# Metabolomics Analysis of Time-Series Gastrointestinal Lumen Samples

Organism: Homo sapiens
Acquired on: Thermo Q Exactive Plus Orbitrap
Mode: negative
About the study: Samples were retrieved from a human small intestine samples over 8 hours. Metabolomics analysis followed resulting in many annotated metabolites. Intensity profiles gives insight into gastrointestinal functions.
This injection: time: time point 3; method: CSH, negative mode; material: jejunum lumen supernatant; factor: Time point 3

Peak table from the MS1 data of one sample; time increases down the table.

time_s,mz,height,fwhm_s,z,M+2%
3,132.8660,1.6e5,4,-,-
3,134.8634,1.2e5,3,-,-
4,114.9344,4.0e5,4,-,-
4,137.0256,2.2e5,6,-,-
5,135.0340,2.2e5,7,-,-
5,262.0196,1.4e5,20,-,-
5,215.0806,7.1e4,7,-,-
5,212.0478,1.6e5,2,-,-
6,212.0379,7.9e4,4,-,-
7,212.0509,2.3e5,4,-,-
8,370.8665,8.4e4,2,-,-
9,469.2636,8.4e4,4,-,-
10,212.9259,2.7e5,3,-,-
10,434.8590,1.1e5,9,-,-
10,364.8876,1.1e5,4,-,-
10,223.0187,1.0e5,2,-,-
10,142.0392,9.8e4,6,-,-
11,123.9002,4.8e5,11,-,-
11,331.2655,2.2e5,19,-,-
11,212.0445,1.2e5,10,-,-
11,137.0257,2.7e5,7,-,-
11,260.9153,1.0e5,3,-,-
12,114.9344,6.5e5,4,-,-
12,125.8983,2.1e5,6,-,-
12,328.9828,9.1e4,3,-,-
13,116.0236,1.0e5,4,-,-
13,174.9603,8.2e4,4,-,-
13,167.8349,8.1e4,7,-,-
13,126.9994,3.0e5,13,-,-
13,135.0340,1.9e5,4,-,-
14,212.0545,3.3e5,15,-,-
14,116.9326,3.8e5,13,-,-
14,177.9473,7.2e4,8,-,-
15,114.9345,6.1e5,3,-,-
16,212.0989,1.5e5,7,-,-
16,268.9000,8.5e4,3,-,-
16,212.0365,7.2e4,3,-,-
16,212.0467,1.6e5,4,-,-
16,149.9429,8.4e4,3,-,-
17,147.9447,1.6e5,6,-,-
17,211.2265,1.3e5,2,-,-
17,114.9345,6.6e5,3,-,-
17,116.9327,4.6e5,14,-,-
17,336.9624,1.1e5,7,-,-
17,234.8704,1.1e5,9,-,-
17,227.2002,8.7e4,7,-,-
18,278.9261,8.7e4,2,-,-
18,160.8666,1.2e5,4,-,-
18,157.0851,7.2e4,3,-,-
19,256.2348,8.7e4,15,-,-
19,256.9555,7.9e4,4,-,-
19,137.0257,2.2e5,5,-,-
19,220.9548,1.3e5,11,-,-
19,299.0047,1.3e5,2,-,-
20,325.1826,1.2e5,3,-,-
20,203.9438,1.2e5,11,-,-
20,212.0233,1.1e5,3,-,-
20,236.8688,7.8e4,2,-,-
21,222.9505,1.0e5,2,-,-
21,369.2390,2.1e5,7,-,-
21,158.8692,1.5e5,8,-,-
21,238.9101,1.5e5,4,-,-
21,290.9022,1.3e5,1,-,-
22,123.9002,6.9e5,13,-,-
22,169.8322,3.0e5,3,-,-
22,125.8983,2.8e5,11,-,-
22,127.8955,1.0e5,5,-,-
22,281.2470,9.7e4,10,-,-
22,193.0338,5.7e5,2,-,-
22,160.8401,5.3e5,2,-,-
22,187.0403,3.8e5,1,-,-
22,129.0174,2.9e5,2,-,-
22,192.0648,2.1e5,2,-,-
22,134.8634,2.1e5,3,-,-
22,353.0868,1.8e5,3,-,-
23,146.9065,4.2e5,2,-,-
23,158.0805,3.0e5,2,-,-
23,173.0801,2.7e5,2,-,-
23,145.0488,2.6e5,2,-,-
23,360.2373,1.7e5,3,-,-
23,211.2264,1.3e5,5,-,-
23,897.6170,8.4e5,2,-,-
23,186.1119,8.0e5,3,-,-
23,187.0958,6.2e5,4,-,-
23,129.0539,4.8e5,2,-,-
23,137.0338,3.6e5,3,-,-
23,132.8660,3.0e5,3,-,-
23,517.2804,2.8e5,2,-,-
23,167.8349,2.6e5,3,-,-
23,196.0089,2.0e5,2,-,-
23,131.0695,1.8e5,2,-,-
23,159.1008,1.5e5,3,-,-
23,947.6003,8.6e5,2,1,-
23,114.9345,7.6e5,6,-,-
23,568.2920,6.7e5,2,1,-
23,293.1744,5.8e5,2,-,-
23,116.0746,5.4e5,2,-,-
23,979.5891,5.3e5,2,-,-
23,283.1089,3.0e5,2,-,-
23,562.2671,3.0e5,2,-,-
23,546.2719,2.5e5,2,-,-
23,116.0772,2.5e5,2,-,-
23,128.5703,2.4e5,2,-,-
23,498.0811,2.2e5,3,-,-
23,304.2109,2.2e5,2,-,-
23,124.8225,2.0e5,2,-,-
23,935.5942,8.6e4,2,-,-
24,325.1825,8.5e5,2,-,-
24,316.1149,7.7e5,2,-,-
24,341.1070,7.5e5,2,-,-
24,140.9995,7.1e5,53,-,-
24,255.2316,6.9e5,3,-,-
24,401.1283,3.7e5,2,-,-
24,358.1494,3.1e5,4,-,-
24,143.1059,2.7e5,3,-,-
24,135.0342,2.6e5,10,-,-
24,139.0052,2.4e5,2,-,-
24,297.1515,2.4e5,1,-,-
24,165.0175,2.1e5,2,-,-
24,279.0375,7.6e5,1,-,-
24,217.0280,7.0e5,2,-,-
24,243.0606,3.9e5,2,-,-
25,335.0756,8.4e5,2,1,-
25,269.0866,5.9e5,1,-,-
25,487.3034,4.7e5,3,1,-
25,181.0700,4.5e5,3,-,-
25,116.0699,3.8e5,3,-,-
25,367.1017,3.7e5,3,-,-
25,378.2738,2.3e5,3,-,-
25,463.3263,1.2e5,3,-,-
25,157.0851,5.8e5,4,-,-
25,147.9447,1.7e5,2,-,-
25,157.0101,1.5e5,2,-,-
25,173.0438,1.3e5,5,-,-
25,193.0600,1.0e5,3,-,-
25,193.0338,9.5e4,2,-,-
26,138.9857,1.4e5,2,-,-
26,148.0386,1.4e5,4,-,-
26,320.9951,1.1e5,5,-,-
26,246.0733,1.5e5,2,-,-
26,197.1167,1.5e5,2,-,-
27,387.0241,7.3e5,6,-,-
27,451.3281,3.6e5,2,-,-
27,596.2846,3.2e5,2,-,-
27,469.0265,3.0e5,6,-,-
27,287.1598,2.5e5,2,-,-
27,115.0746,2.4e5,2,-,-
27,398.2641,2.2e5,2,-,-
27,532.2871,1.9e5,2,-,-
27,167.9284,1.6e5,2,-,-
27,257.9605,1.6e5,2,-,-
27,338.2435,1.6e5,2,-,-
27,130.9423,1.5e5,2,-,-
27,271.1650,8.8e5,3,-,-
27,431.2485,8.8e5,2,-,-
27,221.1168,5.6e5,2,-,-
27,470.2861,4.8e5,2,-,-
27,511.3474,4.7e5,2,1,-
27,184.0418,4.4e5,3,-,-
27,225.0060,3.2e5,2,-,-
27,230.0474,2.2e5,4,-,-
27,384.2482,2.1e5,1,-,-
27,185.1165,2.1e5,3,-,-
27,304.2073,2.0e5,4,-,-
27,261.1360,1.9e5,2,-,-
27,146.0229,9.0e4,5,-,-
28,897.6169,7.6e5,2,1,-
28,203.0810,6.5e5,5,-,-
28,612.3105,6.5e5,3,1,-
28,497.3318,5.9e5,2,-,-
28,124.5744,4.4e5,2,-,-
28,198.0577,3.1e5,9,-,-
28,124.8225,2.8e5,2,-,-
28,166.0311,2.5e5,3,-,-
28,694.3128,2.5e5,3,-,-
28,199.1323,2.4e5,2,-,-
28,919.5991,2.3e5,2,-,-
28,662.2925,1.2e5,3,-,-
28,598.2949,1.2e5,3,-,-
28,554.3127,6.1e5,2,-,-
28,566.2738,5.9e5,2,-,-
28,244.0632,5.2e5,3,-,-
28,465.3195,4.2e5,2,-,-
28,512.3025,3.8e5,3,-,-
28,498.0822,3.4e5,2,-,-
28,211.1324,2.1e5,3,-,-
28,124.8251,1.8e5,2,-,-
28,402.9981,8.0e4,7,-,-
28,331.1282,8.5e5,3,1,-
28,506.3460,6.1e5,2,-,-
28,283.1085,6.0e5,1,-,-
28,291.0060,5.4e5,6,-,-
28,140.9848,4.0e5,5,-,-
28,135.0434,2.9e5,3,-,-
28,212.1003,1.4e5,4,-,-
28,147.0434,1.1e5,4,-,-
28,539.3201,1.1e5,3,-,-
29,315.1350,6.2e5,1,-,-
29,293.1743,5.7e5,2,-,-
29,209.0029,3.6e5,6,-,-
29,314.2069,3.3e5,1,-,-
29,193.0489,1.6e5,4,-,-
29,138.0178,8.3e5,2,-,-
29,343.1104,4.9e5,2,-,-
29,373.0083,3.2e5,5,-,-
29,151.0383,1.9e5,2,-,-
29,128.0029,1.1e5,1,-,-
30,330.1440,1.3e5,4,-,-
30,496.9991,1.0e5,2,-,-
30,327.1333,7.0e5,2,-,-
30,345.1439,5.3e5,3,-,-
30,631.3825,1.9e5,3,-,-
30,513.2864,1.7e5,2,-,-
30,330.9983,9.9e4,4,-,-
30,358.9932,8.8e4,8,-,-
31,239.1275,5.1e5,2,-,-
31,343.1280,4.5e5,2,-,-
31,150.0001,3.9e5,2,-,-
31,329.1126,2.8e5,4,-,-
31,480.2763,1.6e5,4,-,-
31,140.9852,2.0e5,5,-,-
31,139.0052,1.8e5,5,-,-
31,311.1023,1.2e5,2,-,-
32,155.1059,5.8e5,3,-,-
32,514.3119,4.7e5,2,-,-
32,492.2770,2.2e5,2,-,-
32,564.2943,1.9e5,2,-,-
32,120.5728,1.8e5,2,-,-
32,215.0082,1.5e5,10,-,-
32,538.3181,5.1e5,2,1,-
32,376.1132,2.0e5,2,-,-
32,349.0945,1.7e5,2,-,-
32,152.0334,1.4e5,3,-,-
32,225.1228,1.4e5,2,-,-
32,343.1644,2.8e5,2,-,-
32,595.2540,1.1e5,2,-,-
32,328.1653,1.1e5,2,-,-
32,527.3017,9.9e4,3,-,-
33,494.2923,6.8e5,1,-,-
33,215.0806,9.8e4,13,-,-
33,759.3217,5.5e5,2,-,-
33,329.1490,4.1e5,2,-,-
33,283.1359,2.3e5,2,-,-
33,249.1482,2.3e5,2,-,-
33,537.3229,1.4e5,2,-,-
33,213.0212,1.4e5,4,-,-
34,143.0484,8.3e5,2,-,-
34,167.1061,8.7e4,2,-,-
34,541.3178,3.5e5,3,1,-
34,146.9641,9.5e4,4,-,-
35,729.3105,2.7e5,2,-,-
35,527.3564,1.1e5,2,-,-
35,215.0797,7.3e4,13,-,-
35,212.0988,1.6e5,3,-,-
35,627.2795,1.5e5,2,-,-
36,241.1794,1.1e5,3,-,-
36,347.1491,5.1e5,2,-,-
36,439.1108,4.8e5,2,-,-
36,350.1237,4.1e5,2,-,-
36,441.1062,3.7e5,2,-,-
36,323.1048,3.2e5,2,-,-
36,597.2686,3.0e5,3,-,-
36,611.2847,1.7e5,2,-,-
36,307.1571,1.3e5,3,-,-
36,181.1217,1.2e5,3,-,-
37,158.9737,7.4e5,57,-,-
37,309.1514,1.5e5,4,-,-
37,669.3750,1.1e5,4,-,-
37,239.0582,6.4e5,2,-,-
37,176.9476,5.9e5,33,-,-
37,234.9193,4.5e5,11,-,-
37,223.0266,3.7e5,2,-,-
37,212.9258,3.0e5,4,-,-
38,379.1539,3.6e5,2,-,-
38,471.1157,3.6e5,2,-,-
38,211.2254,2.5e5,3,-,-
38,473.1115,2.4e5,2,-,-
38,287.9101,1.2e5,5,-,-
38,226.0894,9.3e4,3,-,-
38,290.9026,9.1e4,8,-,-
38,212.1027,9.7e4,7,-,-
38,539.3390,9.5e4,4,-,-
39,156.9414,3.5e5,10,-,-
39,497.3466,3.2e5,2,-,-
39,178.9433,1.9e5,7,-,-
39,292.9444,1.8e5,8,-,-
39,370.8667,1.4e5,6,-,-
39,268.8999,1.3e5,7,-,-
39,727.2953,1.2e5,2,-,-
39,199.1690,1.1e5,5,-,-
39,511.3615,3.8e5,2,-,-
39,284.2214,2.3e5,2,-,-
39,183.1374,5.9e5,3,1,-
39,288.9073,3.6e5,9,-,-
39,313.1798,3.5e5,1,-,-
39,364.8872,9.4e4,5,-,-
39,336.9625,8.3e4,18,-,-
40,210.9299,5.3e5,11,-,-
40,537.3227,1.4e5,2,-,-
40,418.9109,9.7e4,4,-,-
40,292.8900,2.9e5,7,-,-
40,233.9226,2.3e5,8,-,-
40,207.1374,1.7e5,2,-,-
40,116.9707,1.4e5,4,-,-
40,175.9515,1.2e5,7,-,-
40,262.0196,9.8e4,5,-,-
40,201.0239,9.5e4,13,-,-
40,242.9840,8.1e4,13,-,-
41,286.9105,6.9e5,9,-,-
41,481.2971,5.9e5,2,1,-
41,310.9006,2.3e5,8,-,-
41,323.1671,2.0e5,5,-,-
41,276.9415,8.2e4,7,-,-
41,281.1379,1.6e5,2,-,-
41,358.9442,9.2e4,11,-,-
41,316.9219,8.7e4,5,-,-
42,279.1622,5.8e5,2,-,-
42,144.9728,2.5e5,29,-,-
42,396.9287,1.3e5,7,-,-
42,297.9959,9.6e4,7,-,-
43,450.3201,2.6e5,2,-,-
43,329.2104,1.8e5,3,-,-
43,379.1541,1.6e5,2,-,-
43,351.1590,1.1e5,3,-,-
43,369.1252,3.0e5,3,-,-
43,139.0053,2.8e5,5,-,-
43,183.0108,2.8e5,3,-,-
43,489.1227,2.4e5,2,-,-
43,194.9043,1.6e5,2,-,-
43,563.1083,1.4e5,2,-,-
43,395.1491,1.3e5,3,-,-
43,567.1003,1.3e5,2,-,-
43,116.0237,1.3e5,3,-,-
43,371.1224,1.2e5,2,-,-
43,238.9101,1.2e5,4,-,-
43,159.9739,1.2e5,4,-,-
43,336.9082,1.1e5,5,-,-
43,393.1697,6.6e5,3,1,-
43,246.9796,9.9e4,5,-,-
44,647.2614,6.9e5,2,-,-
44,137.0257,2.5e5,8,-,-
44,125.8982,1.2e5,8,-,-
44,114.9345,2.9e5,7,-,-
45,353.1986,8.7e5,3,-,-
45,212.0958,1.9e5,15,-,-
45,297.2419,6.6e5,1,-,-
45,317.2105,5.6e5,1,-,-
45,499.1473,5.2e5,2,-,-
45,428.8711,4.9e5,1,-,-
45,319.2260,4.5e5,1,-,-
45,521.3279,3.7e5,2,-,-
45,212.0445,1.4e5,4,-,-
46,213.0197,1.4e5,16,-,-
46,469.2638,1.1e5,3,-,-
47,139.0383,2.7e5,3,-,-
47,254.9596,2.5e5,11,-,-
47,215.0807,9.9e4,7,-,-
47,223.0187,9.1e4,7,-,-
48,314.9262,2.9e5,15,-,-
48,396.9290,1.4e5,8,-,-
48,474.8516,1.2e5,3,-,-
48,336.9082,1.1e5,6,-,-
48,434.8594,1.0e5,5,-,-
49,212.1335,6.8e5,7,-,-
49,137.0257,2.3e5,3,-,-
49,374.8928,2.0e5,7,-,-
49,211.2253,2.0e5,3,-,-
49,116.9707,2.0e5,6,-,-
49,268.9000,9.4e4,3,-,-
49,209.9329,1.8e5,11,-,-
49,287.9100,1.1e5,4,-,-
49,300.9106,8.3e4,4,-,-
49,222.9508,8.1e4,8,-,-
49,286.9105,5.5e5,16,-,-
49,215.0809,9.3e4,2,-,-
49,370.8666,8.0e4,7,-,-
50,418.9114,8.7e4,9,-,-
50,246.9798,1.3e5,8,-,-
50,198.9526,7.8e4,3,-,-
50,141.0181,7.2e4,4,-,-
51,220.0186,1.2e5,4,-,-
51,212.0200,8.7e5,3,-,-
51,114.9345,2.8e5,5,-,-
51,336.8970,1.0e5,5,-,-
51,358.9444,9.6e4,7,-,-
52,212.0513,2.1e5,9,-,-
52,467.1422,9.5e4,2,-,-
52,299.0046,9.4e4,13,-,-
52,310.9007,2.3e5,16,-,-
52,316.9223,9.3e4,9,-,-
53,256.2349,8.8e4,2,-,-
53,124.9666,2.7e5,23,-,-
53,499.1474,1.9e5,4,-,-
53,236.9149,1.6e5,12,-,-
53,407.1856,1.2e5,3,-,-
53,238.8688,1.1e5,4,-,-
53,445.2194,1.0e5,3,-,-
53,211.0657,8.6e4,9,-,-
53,352.9276,7.9e4,10,-,-
54,501.1446,9.5e4,2,-,-
